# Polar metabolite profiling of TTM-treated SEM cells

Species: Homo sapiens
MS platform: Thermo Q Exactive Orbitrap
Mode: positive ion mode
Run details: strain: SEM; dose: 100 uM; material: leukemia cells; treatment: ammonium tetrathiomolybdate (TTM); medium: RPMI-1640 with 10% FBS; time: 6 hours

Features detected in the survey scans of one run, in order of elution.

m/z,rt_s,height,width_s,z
143.082,591,1.2e5,14,-
611.104,592,5.6e5,15,-
254.067,592,2.7e5,17,-
420.065,592,1.9e5,10,-
399.087,592,1.8e5,15,-
303.083,592,1.7e5,6,-
296.132,592,1.7e5,15,-
294.055,592,1.6e5,30,-
249.120,592,1.2e5,8,-
489.116,593,7.8e5,12,1
279.119,593,5.5e5,16,-
321.054,593,4.1e5,9,-
379.107,593,2.7e5,22,-
257.077,593,2.5e5,55,-
965.103,593,2.0e5,13,-
301.054,593,1.7e5,10,-
386.130,593,1.3e5,13,-
166.064,594,8.5e5,12,-
450.020,594,4.0e5,13,-
161.056,594,2.7e5,16,-
435.101,594,2.5e5,23,-
430.040,594,2.3e5,20,-
347.109,594,1.5e5,13,-
312.072,594,1.5e5,17,-
488.138,595,5.2e5,15,-
396.065,595,4.1e5,17,-
295.212,595,1.5e5,65,-
161.129,596,7.0e5,24,-
359.062,596,5.9e5,24,1
168.066,596,2.8e5,45,-
212.044,596,2.5e5,14,-
112.051,596,2.0e5,22,-
153.103,596,1.7e5,31,-
136.022,596,1.6e5,49,-
115.087,596,1.5e5,9,-
243.050,596,1.1e5,8,-
277.151,598,5.1e5,14,-
227.067,598,1.8e5,49,-
269.049,598,1.7e5,15,-
329.098,598,1.4e5,10,-
244.191,598,1.3e5,12,-
138.055,599,8.3e5,22,-
791.157,599,3.9e5,16,-
610.094,599,2.0e5,18,-
287.159,599,1.8e5,9,-
395.996,599,1.4e5,60,-
192.068,600,2.5e5,24,-
320.109,600,2.3e5,17,-
312.093,600,1.1e5,17,-
773.154,601,9.8e5,13,1
339.121,601,4.2e5,13,-
405.010,601,3.6e5,15,-
360.141,601,3.5e5,21,-
422.037,601,2.9e5,12,-
615.156,601,2.3e5,13,-
433.097,601,2.0e5,42,-
72.045,601,1.9e5,45,-
105.104,601,1.8e5,27,-
813.138,601,1.8e5,17,-
263.077,601,1.8e5,33,-
264.055,601,1.8e5,23,-
173.056,601,1.6e5,12,-
252.138,601,1.6e5,25,-
297.193,601,1.5e5,17,-
160.181,601,1.5e5,38,-
313.144,601,1.4e5,52,-
140.035,601,1.4e5,44,-
210.035,601,1.4e5,8,-
245.114,602,6.2e5,15,-
167.069,602,6.1e5,21,-
374.109,602,6.0e5,32,-
630.072,602,4.3e5,16,-
279.130,602,3.0e5,13,-
324.060,602,3.0e5,15,-
449.339,602,2.6e5,182,-
625.116,602,2.6e5,12,-
576.179,602,2.0e5,16,-
273.120,602,1.9e5,6,-
109.102,602,1.7e5,51,-
296.132,602,1.6e5,152,-
361.103,602,1.5e5,8,-
367.095,602,1.4e5,34,-
181.061,602,1.3e5,18,-
315.072,602,1.2e5,10,-
394.135,603,5.4e5,28,-
270.045,603,4.8e5,25,-
450.125,603,2.7e5,94,-
188.053,603,2.2e5,8,-
542.137,603,2.2e5,13,-
244.049,603,2.0e5,13,-
421.336,603,1.8e5,21,-
141.066,603,1.6e5,34,-
116.144,603,1.4e5,16,-
322.018,603,1.1e5,12,-
216.087,603,1.0e5,9,-
123.041,603,9.6e4,9,-
441.272,605,3.1e5,72,-
757.090,605,2.1e5,13,-
74.060,605,1.4e5,9,-
227.103,605,1.2e5,10,-
265.112,606,8.7e5,29,1
196.082,606,5.2e5,23,-
260.054,606,2.7e5,10,-
377.159,606,2.4e5,15,-
276.119,606,2.0e5,15,-
229.082,606,1.9e5,28,-
166.085,606,1.7e5,7,-
129.103,606,1.4e5,25,-
492.010,606,1.2e5,8,-
318.082,607,9.8e5,17,1
340.065,607,2.2e5,17,-
284.033,607,1.6e5,16,-
255.065,607,1.4e5,7,-
221.114,607,1.0e5,8,-
104.111,608,2.8e5,20,-
294.102,608,1.4e5,50,-
117.114,609,3.1e5,20,-
348.023,609,1.5e5,8,-
128.144,609,1.4e5,14,-
318.119,609,1.2e5,10,-
233.066,610,7.1e5,13,-
231.098,610,5.3e5,16,-
122.072,610,2.6e5,24,-
176.140,610,1.4e5,15,-
191.067,611,4.9e5,25,-
215.056,611,4.2e5,14,-
278.124,611,3.2e5,15,-
453.184,611,1.7e5,7,-
333.130,611,1.5e5,13,-
197.045,611,1.3e5,10,-
445.384,611,1.1e5,7,-
291.119,611,1.0e5,6,-
323.117,613,1.6e5,25,-
173.056,613,1.4e5,44,-
277.140,613,1.1e5,9,-
360.114,614,1.7e5,24,-
414.078,615,5.8e5,19,-
249.046,615,5.5e5,16,-
289.054,615,4.8e5,17,-
235.093,615,2.6e5,31,-
171.041,615,2.0e5,19,-
349.055,615,1.8e5,6,-
217.032,615,1.8e5,8,-
722.512,615,1.7e5,62,-
236.124,615,1.6e5,25,-
305.028,615,1.5e5,14,-
412.146,615,1.3e5,43,-
307.114,615,1.2e5,8,-
220.046,615,1.2e5,7,-
209.086,615,1.2e5,8,-
434.131,615,1.1e5,7,-
312.129,616,7.2e5,14,-
173.045,616,2.7e5,13,-
269.077,616,2.7e5,29,-
349.125,616,1.7e5,67,-
386.130,616,1.6e5,12,-
444.136,616,1.6e5,42,-
269.107,616,1.5e5,23,-
157.134,616,1.5e5,21,-
361.125,616,1.4e5,25,-
331.114,616,1.3e5,32,-
156.030,616,1.2e5,24,-
256.092,616,1.2e5,6,-
109.076,616,1.2e5,13,-
167.034,616,1.1e5,14,-
249.120,617,2.0e5,17,-
231.012,617,1.6e5,13,-
166.098,617,1.3e5,43,-
282.061,617,1.2e5,12,-
286.249,617,1.1e5,19,-
164.056,618,7.1e5,16,-
352.105,618,3.3e5,20,-
335.109,618,2.7e5,45,-
386.072,618,2.0e5,25,-
405.102,618,1.8e5,23,-
461.016,618,1.7e5,10,-
365.070,618,1.6e5,32,-
436.060,618,1.6e5,14,-
132.102,618,1.2e5,21,-
417.115,618,1.1e5,19,-
480.136,620,2.6e5,53,-
319.125,620,2.5e5,12,-
327.072,620,1.6e5,21,-
181.098,620,1.5e5,38,-
356.098,620,1.3e5,24,-
391.136,620,1.2e5,21,-
468.136,621,2.4e5,86,-
203.067,621,1.9e5,16,-
201.088,621,1.8e5,32,-
199.181,621,1.2e5,28,-
117.139,621,1.1e5,14,-
143.082,621,1.1e5,21,-
259.045,621,1.0e5,13,-
315.083,622,2.7e5,72,-
307.066,622,2.0e5,29,-
500.025,622,1.8e5,13,-
403.086,622,1.4e5,23,-
390.152,622,1.3e5,15,-
226.056,622,1.3e5,7,-
262.104,622,1.3e5,16,-
435.126,622,1.1e5,7,-
183.029,622,1.1e5,9,-
384.093,622,9.9e4,8,-
352.125,623,7.0e5,34,-
244.046,623,6.9e5,31,-
221.077,623,3.3e5,28,-
209.004,623,3.1e5,19,-
316.126,623,1.3e5,8,-
302.099,623,1.2e5,7,-
449.141,623,1.1e5,7,-
266.124,623,1.1e5,13,-
100.076,624,1.2e5,27,-
207.062,625,7.0e5,20,-
142.027,625,2.9e5,22,-
431.131,625,1.9e5,60,-
345.082,625,1.4e5,21,-
232.141,625,1.4e5,9,-
391.088,627,3.4e5,20,-
243.098,627,2.5e5,31,-
482.998,627,2.3e5,17,-
431.081,627,1.9e5,19,-
299.088,627,1.8e5,54,-
406.135,627,1.3e5,7,-
294.055,627,1.2e5,28,-
371.109,627,1.2e5,20,-
449.092,627,1.1e5,8,-
271.129,627,1.0e5,15,-
459.126,627,9.5e4,9,-
128.035,628,7.5e5,24,-
290.147,628,1.4e5,7,-
306.119,628,1.1e5,16,-
162.009,629,9.7e4,9,-
198.040,630,2.9e5,30,-
295.125,630,2.1e5,20,-
283.020,630,1.1e5,7,-
335.074,631,7.2e5,12,-
309.102,631,1.9e5,46,-
274.033,631,1.4e5,7,-
172.025,631,1.2e5,12,-
263.050,631,1.1e5,9,-
301.054,631,1.1e5,8,-
316.114,632,3.0e5,30,-
150.998,632,1.7e5,10,-
117.066,632,1.3e5,27,-
172.061,633,8.5e5,19,-
243.027,633,1.5e5,10,-
419.082,633,1.3e5,15,-
496.131,633,1.2e5,16,-
168.030,633,1.1e5,6,-
296.098,635,8.8e5,75,-
246.061,635,6.2e5,39,-
270.061,635,3.0e5,52,-
213.124,635,2.7e5,50,-
201.051,635,2.3e5,21,-
424.146,635,2.2e5,68,-
347.109,635,1.8e5,80,-
395.130,635,1.8e5,66,-
254.067,635,1.6e5,35,-
379.136,635,1.5e5,35,-
263.055,635,1.5e5,23,-
454.157,635,1.3e5,30,-
467.116,635,1.3e5,14,-
341.099,635,1.3e5,17,-
391.136,635,1.2e5,20,-
276.091,635,1.2e5,10,-
166.051,635,1.2e5,12,-
372.114,635,1.2e5,15,-
401.120,635,1.1e5,10,-
326.109,636,6.0e5,53,-
263.088,636,5.3e5,46,-
183.114,636,3.7e5,29,-
365.119,636,3.3e5,35,-
312.072,636,2.2e5,75,-
329.099,636,2.0e5,68,-
279.083,636,1.8e5,39,-
482.152,636,1.3e5,19,-
157.134,636,1.3e5,15,-
401.071,636,1.3e5,9,-
478.120,636,1.3e5,14,-
346.114,636,1.1e5,14,-
253.103,636,1.1e5,7,-
428.277,636,1.1e5,6,-
452.104,636,1.1e5,17,-
282.061,636,9.9e4,15,-
343.066,636,9.3e4,9,-
350.109,637,8.9e5,39,1
255.091,637,5.2e5,37,-
218.066,637,3.6e5,71,-
324.130,637,2.5e5,39,-
223.075,637,2.5e5,21,-
333.094,637,1.9e5,68,-
208.046,637,1.6e5,25,-
275.038,637,1.5e5,13,-
421.337,637,1.5e5,31,-
464.141,637,1.4e5,37,-
198.149,637,1.3e5,25,-
442.157,637,1.1e5,8,-
447.068,638,5.2e5,13,-
324.060,638,2.9e5,14,-
303.083,638,2.4e5,16,-
151.087,638,1.1e5,10,-
171.041,638,1.1e5,8,-
342.083,639,3.3e5,53,-
297.193,639,1.6e5,34,-
181.061,639,1.4e5,25,-
97.992,639,1.4e5,19,-
536.166,639,1.0e5,15,-
389.071,639,1.0e5,20,-
248.077,640,9.5e5,51,-
545.962,640,2.6e5,22,-
553.063,640,2.5e5,18,-
452.141,640,2.1e5,78,-
331.066,640,1.8e5,76,-
272.145,640,1.5e5,23,-
531.972,640,1.4e5,15,-
244.191,640,1.0e5,13,-
222.061,642,5.9e5,41,-
234.061,642,5.9e5,41,-
571.001,642,5.1e5,17,1
318.094,642,5.1e5,20,-
691.070,642,3.8e5,15,-
323.109,642,2.6e5,54,-
589.011,642,1.4e5,8,-
498.147,642,1.4e5,10,-
386.109,642,1.4e5,18,-
311.088,642,1.2e5,8,-
297.102,642,1.1e5,8,-
567.971,643,5.8e5,20,1
589.953,643,2.0e5,15,-
525.032,643,1.8e5,12,-
710.037,643,1.6e5,6,-
396.104,643,1.4e5,9,-
180.045,643,1.3e5,14,-
551.970,643,1.3e5,10,-
470.152,643,1.2e5,13,-
170.058,643,1.1e5,8,-
436.343,643,1.1e5,27,-
440.141,644,3.9e5,36,-
139.018,644,3.1e5,27,-
508.035,644,1.9e5,13,-
354.140,644,1.8e5,39,-
377.072,644,1.7e5,50,-
412.110,645,4.8e5,32,-
529.971,645,4.4e5,14,1
256.092,645,1.3e5,20,-
264.108,646,5.6e5,23,-
273.038,646,4.4e5,18,-
153.066,646,2.8e5,37,-
407.131,646,1.6e5,16,-
486.147,646,1.1e5,14,-
417.065,647,2.1e5,43,-
417.115,647,1.4e5,66,-
510.147,647,1.2e5,12,-
400.146,647,1.2e5,10,-
294.119,650,5.3e5,18,-
340.124,650,3.4e5,54,-
307.114,650,2.1e5,37,-
142.050,651,1.0e6,28,-
160.061,651,5.3e5,28,-
461.142,651,4.5e5,22,-
192.051,651,4.0e5,25,-
394.099,651,3.9e5,98,-
351.104,651,3.8e5,30,-
300.072,651,3.6e5,74,-
426.126,651,3.2e5,86,-
746.101,651,2.5e5,16,-
432.115,651,2.4e5,61,-
384.094,651,2.0e5,63,-
387.104,651,1.8e5,74,-
496.132,651,1.7e5,56,-
233.077,651,1.6e5,39,-
432.137,651,1.6e5,7,-
173.045,651,1.5e5,18,-
326.088,651,1.5e5,10,-
153.019,651,1.4e5,8,-
195.030,651,1.4e5,10,-
295.066,652,8.5e5,13,-
249.061,652,7.3e5,28,-
351.033,652,6.9e5,14,-
141.019,652,6.4e5,15,-
231.050,652,5.9e5,17,-
161.056,652,5.4e5,25,-
408.115,652,5.2e5,50,-
185.045,652,4.8e5,19,-
231.062,652,3.8e5,25,-
416.083,652,3.4e5,15,-
589.046,652,3.3e5,12,-
402.104,652,2.7e5,64,-
203.056,652,2.6e5,31,-
433.110,652,2.5e5,22,-
513.098,652,2.4e5,19,-
337.125,652,2.4e5,38,-
201.040,652,2.0e5,18,-
265.056,652,1.8e5,13,-
125.024,652,1.6e5,15,-
416.141,652,1.3e5,8,-
422.037,653,9.5e5,14,-
228.051,653,9.2e5,23,-
282.082,653,9.1e5,28,-
348.071,653,9.0e5,34,1
